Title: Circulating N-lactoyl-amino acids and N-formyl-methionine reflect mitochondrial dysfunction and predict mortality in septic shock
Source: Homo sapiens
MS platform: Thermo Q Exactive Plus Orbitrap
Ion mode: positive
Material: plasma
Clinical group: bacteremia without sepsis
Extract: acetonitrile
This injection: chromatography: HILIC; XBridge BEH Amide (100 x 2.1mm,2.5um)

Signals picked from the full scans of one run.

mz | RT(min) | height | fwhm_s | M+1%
132.102 | 7.16 | 1.3e5 | 31 | -
298.053 | 7.16 | 1.2e5 | 19 | -
144.102 | 7.16 | 8.5e4 | 9 | -
78.046 | 7.16 | 7.2e4 | 24 | -
122.027 | 7.16 | 6.8e4 | 18 | -
495.193 | 7.16 | 5.2e4 | 11 | -
223.046 | 7.16 | 5.1e4 | 29 | -
134.027 | 7.16 | 4.1e4 | 19 | -
320.035 | 7.16 | 3.6e4 | 16 | -
80.634 | 7.16 | 3.3e4 | 11 | -
120.066 | 7.18 | 6.3e5 | 22 | 4
204.135 | 7.18 | 5.8e5 | 10 | 8
106.050 | 7.18 | 1.9e5 | 22 | -
223.075 | 7.18 | 1.3e5 | 11 | -
226.116 | 7.18 | 1.0e5 | 10 | -
182.081 | 7.18 | 1.0e5 | 29 | -
281.049 | 7.18 | 9.1e4 | 24 | -
177.999 | 7.18 | 8.8e4 | 22 | -
131.053 | 7.18 | 8.5e4 | 46 | -
166.086 | 7.18 | 8.5e4 | 24 | -
735.714 | 7.18 | 7.2e4 | 14 | 83
225.124 | 7.18 | 6.3e4 | 8 | -
80.523 | 7.18 | 5.7e4 | 14 | -
263.056 | 7.18 | 5.2e4 | 66 | -
80.579 | 7.18 | 4.1e4 | 11 | -
147.005 | 7.18 | 4.0e4 | 11 | -
195.006 | 7.18 | 3.9e4 | 14 | -
156.071 | 7.18 | 3.9e4 | 11 | -
242.090 | 7.18 | 3.8e4 | 17 | -
245.057 | 7.18 | 3.5e4 | 9 | -
196.010 | 7.21 | 7.9e5 | 16 | 6
178.059 | 7.21 | 8.4e4 | 33 | -
76.039 | 7.21 | 7.9e4 | 28 | -
169.058 | 7.23 | 1.0e5 | 51 | -
302.135 | 7.23 | 7.7e4 | 18 | -
276.156 | 7.25 | 1.1e5 | 9 | -
90.055 | 7.25 | 9.3e4 | 73 | -
239.002 | 7.25 | 8.4e4 | 55 | -
196.118 | 7.25 | 7.6e4 | 13 | -
251.160 | 7.25 | 6.9e4 | 9 | -
257.181 | 7.25 | 5.9e4 | 8 | -
370.074 | 7.25 | 5.6e4 | 13 | -
128.954 | 7.27 | 8.3e5 | 19 | -
155.043 | 7.27 | 3.8e4 | 53 | -
262.051 | 7.27 | 3.3e4 | 14 | -
184.074 | 7.29 | 7.6e5 | 17 | 6
530.788 | 7.29 | 4.6e4 | 13 | 66
206.056 | 7.29 | 4.2e4 | 17 | -
232.141 | 7.31 | 1.4e5 | 9 | -
304.162 | 7.38 | 2.2e5 | 8 | 12
538.786 | 7.38 | 5.3e4 | 13 | 59
128.954 | 7.40 | 9.3e5 | 15 | -
104.071 | 7.40 | 3.5e5 | 84 | -
288.167 | 7.40 | 2.5e5 | 8 | 12
279.155 | 7.40 | 1.9e5 | 14 | 12
164.921 | 7.40 | 6.7e4 | 63 | -
226.905 | 7.40 | 5.5e4 | 59 | -
272.172 | 7.40 | 5.1e4 | 9 | -
290.146 | 7.40 | 5.1e4 | 9 | -
479.004 | 7.40 | 3.5e4 | 62 | -
258.980 | 7.40 | 3.4e4 | 64 | -
242.879 | 7.40 | 3.4e4 | 49 | -
185.033 | 7.40 | 3.3e4 | 52 | -
168.946 | 7.48 | 8.4e4 | 63 | -
300.863 | 7.48 | 3.9e4 | 50 | -
184.920 | 7.48 | 3.9e4 | 58 | -
119.082 | 7.48 | 3.5e4 | 69 | -
262.140 | 7.48 | 3.2e4 | 9 | -
164.930 | 7.51 | 7.4e5 | 28 | -
457.022 | 7.51 | 7.6e4 | 64 | -
234.918 | 7.51 | 5.8e4 | 60 | -
306.871 | 7.51 | 3.4e4 | 54 | -
203.160 | 7.53 | 1.6e5 | 12 | -
203.158 | 7.53 | 1.4e5 | 12 | -
172.108 | 7.53 | 7.8e4 | 12 | -
689.211 | 7.53 | 7.8e4 | 6 | -
684.256 | 7.53 | 5.3e4 | 6 | -
203.053 | 7.53 | 3.8e4 | 14 | -
188.116 | 7.55 | 9.2e4 | 6 | -
375.224 | 7.55 | 6.5e4 | 6 | -
70.065 | 7.55 | 5.4e4 | 15 | -
158.129 | 7.57 | 1.1e5 | 13 | -
71.060 | 7.57 | 4.9e4 | 13 | -
260.161 | 7.57 | 4.7e4 | 10 | -
88.076 | 7.59 | 4.7e5 | 74 | -
204.148 | 7.59 | 3.3e5 | 12 | -
186.912 | 7.59 | 1.8e5 | 59 | -
244.166 | 7.59 | 7.5e4 | 13 | -
435.040 | 7.59 | 3.9e4 | 66 | -
155.129 | 7.59 | 3.4e4 | 12 | -
144.928 | 7.61 | 3.0e5 | 63 | -
399.145 | 7.61 | 2.4e5 | 18 | 19
142.939 | 7.63 | 6.8e4 | 63 | -
78.956 | 7.63 | 4.8e4 | 61 | -
242.642 | 7.68 | 5.6e4 | 8 | -
164.930 | 7.72 | 7.0e5 | 31 | -
180.904 | 7.72 | 2.2e5 | 56 | -
236.998 | 7.72 | 1.2e5 | 65 | -
160.902 | 7.72 | 3.7e4 | 60 | -
284.889 | 7.74 | 1.1e5 | 50 | -
204.923 | 7.74 | 3.4e4 | 56 | -
202.886 | 7.76 | 6.5e4 | 60 | -
246.933 | 7.76 | 3.8e4 | 55 | -
188.140 | 7.81 | 1.3e5 | 12 | -
279.686 | 7.81 | 5.0e4 | 17 | -
361.020 | 7.85 | 4.5e4 | 53 | -
75.055 | 7.87 | 5.2e5 | 67 | -
100.112 | 7.87 | 2.1e5 | 83 | 8
214.032 | 7.87 | 1.1e5 | 60 | -
278.881 | 7.87 | 9.8e4 | 45 | -
130.086 | 7.87 | 9.6e4 | 73 | -
242.908 | 7.87 | 8.3e4 | 44 | -
340.884 | 7.87 | 6.4e4 | 45 | -
116.082 | 7.87 | 3.8e4 | 333 | -
324.928 | 7.87 | 3.2e4 | 32 | -
262.907 | 7.89 | 3.4e5 | 50 | -
158.922 | 7.89 | 1.4e5 | 283 | -
300.892 | 7.89 | 1.0e5 | 37 | -
382.866 | 7.89 | 6.2e4 | 47 | -
240.925 | 7.89 | 5.8e4 | 45 | -
124.938 | 7.89 | 5.1e4 | 54 | -
221.150 | 7.89 | 5.1e4 | 9 | -
322.874 | 7.89 | 3.9e4 | 42 | -
240.990 | 7.89 | 3.9e4 | 37 | -
142.061 | 7.89 | 3.7e4 | 495 | -
380.858 | 7.89 | 3.5e4 | 29 | -
204.134 | 7.94 | 5.5e4 | 10 | -
190.132 | 7.96 | 3.7e4 | 13 | -
144.113 | 7.98 | 4.0e4 | 14 | -
70.065 | 8.00 | 2.7e5 | 5 | -
127.098 | 8.00 | 2.2e5 | 4 | -
88.076 | 8.02 | 4.7e5 | 5 | -
174.124 | 8.02 | 7.1e4 | 13 | -
183.975 | 8.02 | 4.2e4 | 45 | -
290.269 | 8.02 | 3.9e4 | 266 | -
89.107 | 8.02 | 3.7e4 | 39 | -
205.155 | 8.04 | 8.8e5 | 14 | 9
175.196 | 8.04 | 1.5e5 | 10 | -
175.041 | 8.04 | 1.2e5 | 19 | -
175.136 | 8.04 | 1.2e5 | 12 | -
175.104 | 8.04 | 1.2e5 | 6 | -
437.015 | 8.04 | 5.2e4 | 43 | -
235.057 | 8.04 | 4.9e4 | 10 | -
197.101 | 8.06 | 8.1e5 | 11 | 7
127.098 | 8.06 | 7.4e5 | 11 | -
219.083 | 8.06 | 2.3e5 | 11 | -
114.066 | 8.06 | 2.1e5 | 12 | -
112.087 | 8.06 | 1.4e5 | 15 | -
295.078 | 8.06 | 1.2e5 | 11 | -
145.108 | 8.06 | 1.2e5 | 7 | -
177.061 | 8.06 | 9.7e4 | 26 | -
85.076 | 8.06 | 6.4e4 | 35 | -
179.090 | 8.06 | 4.4e4 | 7 | -
87.046 | 8.06 | 4.2e4 | 10 | -
129.114 | 8.06 | 4.2e4 | 16 | -
146.093 | 8.06 | 4.0e4 | 12 | -
520.121 | 8.06 | 4.0e4 | 9 | -
297.020 | 8.06 | 4.0e4 | 10 | -
131.129 | 8.06 | 3.7e4 | 12 | -
415.034 | 8.06 | 3.4e4 | 23 | -
174.088 | 8.06 | 3.4e4 | 11 | -
241.065 | 8.06 | 3.3e4 | 5 | -
315.069 | 8.06 | 3.3e4 | 9 | -
158.093 | 8.08 | 5.7e5 | 17 | 6
155.079 | 8.08 | 1.5e5 | 30 | -
213.075 | 8.08 | 1.0e5 | 11 | -
275.038 | 8.08 | 5.6e4 | 19 | -
176.389 | 8.08 | 5.5e4 | 17 | -
253.096 | 8.08 | 4.8e4 | 12 | -
287.244 | 8.08 | 4.5e4 | 128 | -
87.079 | 8.08 | 4.0e4 | 16 | -
123.594 | 8.10 | 6.2e4 | 9 | -
73.063 | 8.10 | 4.6e4 | 21 | -
70.065 | 8.12 | 4.0e5 | 9 | -
157.108 | 8.12 | 9.5e4 | 16 | -
114.103 | 8.12 | 6.7e4 | 19 | -
128.101 | 8.12 | 4.4e4 | 10 | -
98.096 | 8.14 | 2.0e5 | 4 | -
175.145 | 8.14 | 9.7e4 | 12 | -
175.091 | 8.14 | 7.9e4 | 12 | -
252.134 | 8.14 | 7.3e4 | 9 | -
173.863 | 8.14 | 5.3e4 | 16 | -
175.095 | 8.14 | 5.3e4 | 14 | -
130.081 | 8.14 | 5.2e4 | 6 | -
367.031 | 8.14 | 4.8e4 | 22 | -
128.082 | 8.14 | 4.3e4 | 16 | -
349.231 | 8.14 | 4.1e4 | 11 | -
477.150 | 8.14 | 3.6e4 | 20 | -
183.110 | 8.16 | 1.7e5 | 12 | -
177.126 | 8.16 | 8.4e4 | 11 | -
485.145 | 8.16 | 5.0e4 | 15 | -
267.072 | 8.16 | 4.4e4 | 15 | -
439.203 | 8.16 | 3.7e4 | 12 | -
87.046 | 8.18 | 4.4e4 | 23 | -
279.203 | 8.18 | 3.6e4 | 12 | -
191.077 | 8.21 | 9.1e5 | 17 | 8
102.091 | 8.21 | 6.4e5 | 31 | -
75.055 | 8.21 | 5.3e5 | 16 | -
191.139 | 8.21 | 4.2e5 | 16 | 9
99.092 | 8.21 | 3.1e5 | 23 | 7
116.107 | 8.21 | 1.3e5 | 19 | -
207.051 | 8.21 | 1.1e5 | 16 | -
359.164 | 8.21 | 1.1e5 | 11 | -
113.107 | 8.21 | 9.2e4 | 14 | -
74.024 | 8.21 | 7.4e4 | 19 | -
231.069 | 8.21 | 7.3e4 | 22 | -
98.060 | 8.21 | 6.9e4 | 45 | -
205.092 | 8.21 | 6.1e4 | 12 | -
143.118 | 8.21 | 4.8e4 | 24 | -
479.123 | 8.21 | 4.6e4 | 14 | -
463.161 | 8.21 | 4.2e4 | 14 | -
303.069 | 8.21 | 4.1e4 | 12 | -
389.013 | 8.21 | 4.0e4 | 16 | -
315.200 | 8.21 | 3.5e4 | 9 | -
88.076 | 8.23 | 4.9e5 | 19 | -
129.102 | 8.23 | 4.1e5 | 21 | 12
289.054 | 8.23 | 2.7e5 | 17 | 7
311.035 | 8.23 | 1.7e5 | 19 | -
185.069 | 8.23 | 1.3e5 | 17 | -
492.115 | 8.23 | 9.6e4 | 23 | -
387.030 | 8.23 | 9.2e4 | 19 | -
162.126 | 8.23 | 8.7e4 | 12 | -
97.076 | 8.23 | 8.1e4 | 59 | -
293.218 | 8.23 | 8.0e4 | 10 | -
327.009 | 8.23 | 7.1e4 | 31 | -
409.013 | 8.23 | 6.2e4 | 21 | -
117.102 | 8.23 | 6.0e4 | 21 | -
112.076 | 8.23 | 5.9e4 | 24 | -
536.078 | 8.23 | 5.3e4 | 23 | -
190.157 | 8.23 | 4.8e4 | 9 | -
333.017 | 8.23 | 3.6e4 | 24 | -
260.197 | 8.25 | 3.0e5 | 10 | 12
144.982 | 8.25 | 1.9e5 | 291 | -
179.128 | 8.25 | 1.6e5 | 10 | 21
514.097 | 8.25 | 1.1e5 | 23 | 25
101.107 | 8.25 | 7.7e4 | 19 | -
273.080 | 8.25 | 7.2e4 | 21 | -
430.995 | 8.25 | 4.7e4 | 19 | -
425.015 | 8.25 | 3.7e4 | 17 | -
135.102 | 8.25 | 3.6e4 | 42 | -
297.041 | 8.25 | 3.5e4 | 25 | -
638.220 | 8.25 | 3.4e4 | 14 | -
357.249 | 8.27 | 1.2e5 | 10 | -
130.082 | 8.27 | 6.0e4 | 11 | -
103.095 | 8.27 | 4.2e4 | 24 | -
446.997 | 8.27 | 4.1e4 | 23 | -
345.049 | 8.27 | 3.3e4 | 19 | -
128.071 | 8.29 | 3.0e5 | 26 | -
144.102 | 8.29 | 3.0e5 | 11 | -
100.076 | 8.29 | 2.0e5 | 42 | -
85.065 | 8.29 | 5.7e4 | 17 | -
175.113 | 8.31 | 2.5e5 | 13 | -
590.091 | 8.31 | 4.2e4 | 23 | -
134.101 | 8.33 | 3.2e5 | 39 | -
133.103 | 8.35 | 4.2e4 | 29 | -
163.108 | 8.41 | 1.0e5 | 38 | -
133.092 | 8.41 | 4.4e4 | 24 | -
126.091 | 8.41 | 3.9e4 | 34 | -
116.066 | 8.41 | 3.8e4 | 39 | -
133.102 | 8.41 | 3.3e4 | 33 | -
145.097 | 8.41 | 3.3e4 | 53 | -
142.948 | 8.44 | 9.3e5 | 150 | -
110.071 | 8.44 | 3.1e5 | 118 | -
146.980 | 8.44 | 8.3e4 | 301 | -
309.166 | 8.44 | 5.5e4 | 32 | -
134.094 | 8.44 | 4.6e4 | 29 | -
197.126 | 8.58 | 4.9e4 | 9 | -
124.039 | 8.58 | 4.2e4 | 113 | -
129.139 | 8.58 | 3.3e4 | 12 | -
130.123 | 8.61 | 7.9e4 | 13 | -
176.141 | 8.61 | 7.3e4 | 12 | -
175.138 | 8.63 | 6.7e4 | 12 | -
87.046 | 8.65 | 3.8e4 | 10 | -
128.954 | 8.71 | 5.5e5 | 8 | -
132.077 | 8.73 | 5.0e4 | 28 | -
87.046 | 8.76 | 3.5e4 | 6 | -
298.188 | 8.80 | 2.0e5 | 14 | 14
325.161 | 8.80 | 4.8e4 | 29 | -
147.077 | 8.82 | 7.2e5 | 107 | -
130.050 | 8.82 | 4.9e5 | 103 | -
104.071 | 8.82 | 3.7e5 | 417 | -
119.090 | 8.82 | 9.3e4 | 464 | -
122.096 | 8.82 | 3.2e4 | 275 | -
159.149 | 8.99 | 1.3e5 | 29 | -
128.954 | 9.01 | 4.6e5 | 15 | -
236.096 | 9.05 | 1.1e5 | 71 | -
315.095 | 9.07 | 9.7e4 | 56 | -
788.988 | 9.07 | 3.9e4 | 46 | -
810.970 | 9.11 | 4.4e4 | 41 | -
481.942 | 9.11 | 3.3e4 | 48 | -
367.991 | 9.13 | 9.1e5 | 71 | 11
331.054 | 9.13 | 4.5e5 | 79 | 11
389.973 | 9.13 | 3.9e5 | 74 | 13
443.986 | 9.13 | 2.5e5 | 62 | 15
344.014 | 9.13 | 2.3e5 | 55 | -
302.020 | 9.13 | 1.5e5 | 62 | -
405.947 | 9.13 | 9.9e4 | 78 | -
509.932 | 9.13 | 8.2e4 | 78 | 18
365.996 | 9.13 | 5.8e4 | 70 | -
130.159 | 9.13 | 5.6e4 | 285 | -
708.038 | 9.13 | 5.2e4 | 41 | 30
471.977 | 9.13 | 5.0e4 | 75 | -
503.924 | 9.13 | 4.7e4 | 68 | -
445.969 | 9.13 | 4.3e4 | 77 | -
465.968 | 9.16 | 3.0e5 | 66 | -
383.965 | 9.16 | 1.2e5 | 68 | 16
98.071 | 9.16 | 7.9e4 | 326 | -
154.061 | 9.16 | 5.4e4 | 192 | -
565.927 | 9.16 | 5.3e4 | 86 | -
585.927 | 9.16 | 4.1e4 | 74 | -
363.036 | 9.18 | 8.3e4 | 59 | -
315.105 | 9.18 | 4.6e4 | 64 | -
691.011 | 9.18 | 3.7e4 | 43 | 38
247.093 | 9.18 | 3.6e4 | 46 | -
423.986 | 9.18 | 3.2e4 | 60 | -
487.950 | 9.20 | 1.8e5 | 78 | 16
315.099 | 9.20 | 1.2e5 | 71 | -
178.090 | 9.20 | 3.5e4 | 73 | -
712.993 | 9.22 | 7.8e4 | 44 | -
734.975 | 9.22 | 6.2e4 | 44 | 29
756.957 | 9.22 | 4.0e4 | 43 | 26
543.946 | 9.22 | 3.9e4 | 73 | -
89.035 | 9.24 | 1.4e5 | 470 | -
324.002 | 9.24 | 7.5e4 | 77 | -
132.077 | 9.24 | 4.2e4 | 8 | -
87.046 | 9.28 | 3.4e4 | 19 | -
466.971 | 9.37 | 3.9e4 | 73 | -
154.123 | 9.39 | 5.0e4 | 5 | -
132.077 | 9.39 | 3.9e4 | 79 | -
128.954 | 9.41 | 4.9e5 | 24 | -
114.066 | 9.41 | 2.3e5 | 184 | -
172.133 | 9.41 | 1.8e5 | 5 | -
99.067 | 9.41 | 7.4e4 | 349 | -
124.039 | 9.41 | 4.0e4 | 10 | -
227.064 | 9.54 | 3.2e4 | 132 | -
124.039 | 9.56 | 3.8e4 | 10 | -
87.046 | 9.65 | 3.3e4 | 9 | -
128.954 | 9.69 | 5.4e5 | 10 | -
156.077 | 9.84 | 8.0e5 | 48 | -
128.954 | 9.95 | 5.7e5 | 17 | -
87.046 | 10.05 | 3.3e4 | 10 | -
154.061 | 10.12 | 4.1e4 | 9 | -
168.946 | 10.25 | 4.7e4 | 210 | -
128.954 | 10.27 | 6.4e5 | 10 | -
242.908 | 10.27 | 7.9e4 | 248 | -
154.061 | 10.31 | 3.6e4 | 8 | -
339.038 | 10.36 | 7.8e4 | 196 | -
128.954 | 10.47 | 5.8e5 | 5 | -
128.954 | 10.53 | 5.9e5 | 9 | -
87.046 | 10.55 | 3.2e4 | 25 | -
257.074 | 10.57 | 6.5e4 | 229 | -
154.061 | 10.62 | 3.9e4 | 20 | -
154.061 | 10.73 | 3.8e4 | 16 | -
128.954 | 10.77 | 6.0e5 | 10 | -
128.954 | 10.86 | 5.8e5 | 8 | -
236.899 | 11.03 | 6.5e4 | 190 | -
114.092 | 11.05 | 4.2e5 | 22 | -
322.874 | 11.21 | 3.8e4 | 119 | -
220.926 | 11.23 | 3.5e5 | 237 | -
114.091 | 11.27 | 4.0e5 | 17 | -
200.998 | 11.29 | 3.2e4 | 195 | -
142.948 | 11.40 | 9.0e5 | 91 | -
128.954 | 11.40 | 4.9e5 | 85 | -
340.884 | 11.40 | 7.5e4 | 172 | -
154.061 | 11.40 | 4.2e4 | 210 | -
298.903 | 11.42 | 6.1e4 | 285 | -
114.066 | 11.55 | 1.7e5 | 17 | -
300.892 | 11.57 | 1.4e5 | 198 | -
240.990 | 11.57 | 5.1e4 | 221 | -
114.066 | 11.84 | 1.6e5 | 18 | -
380.859 | 11.90 | 3.7e4 | 89 | -
156.077 | 12.03 | 3.6e5 | 38 | -
114.066 | 12.12 | 1.6e5 | 18 | -
315.095 | 12.14 | 3.6e4 | 96 | -
142.948 | 12.21 | 6.8e5 | 16 | -
360.859 | 12.21 | 3.9e4 | 146 | -
87.046 | 12.29 | 3.2e4 | 134 | -
188.176 | 12.34 | 4.7e4 | 58 | -
199.001 | 12.38 | 5.7e4 | 106 | -
346.020 | 12.40 | 6.8e4 | 127 | -
142.948 | 12.51 | 6.0e5 | 70 | -
214.032 | 12.62 | 1.8e5 | 172 | -
89.107 | 12.82 | 4.7e4 | 63 | -
72.081 | 13.04 | 8.7e4 | 95 | -
209.073 | 13.08 | 3.6e4 | 99 | -
114.066 | 13.10 | 1.5e5 | 22 | -
203.053 | 13.13 | 5.6e4 | 101 | -
198.944 | 13.35 | 3.0e5 | 118 | -
88.039 | 13.37 | 4.6e4 | 133 | -
103.050 | 13.37 | 4.6e4 | 217 | -
150.086 | 13.39 | 3.2e4 | 212 | -
215.016 | 13.41 | 3.4e5 | 168 | 7
135.081 | 13.41 | 2.1e5 | 152 | -
230.990 | 13.41 | 5.3e4 | 113 | -
210.061 | 13.41 | 5.1e4 | 84 | -
186.107 | 13.41 | 4.7e4 | 118 | -
81.070 | 13.41 | 3.8e4 | 130 | -
106.068 | 13.43 | 6.2e4 | 168 | -
214.090 | 13.50 | 3.0e5 | 108 | -
168.998 | 13.52 | 9.5e4 | 67 | -
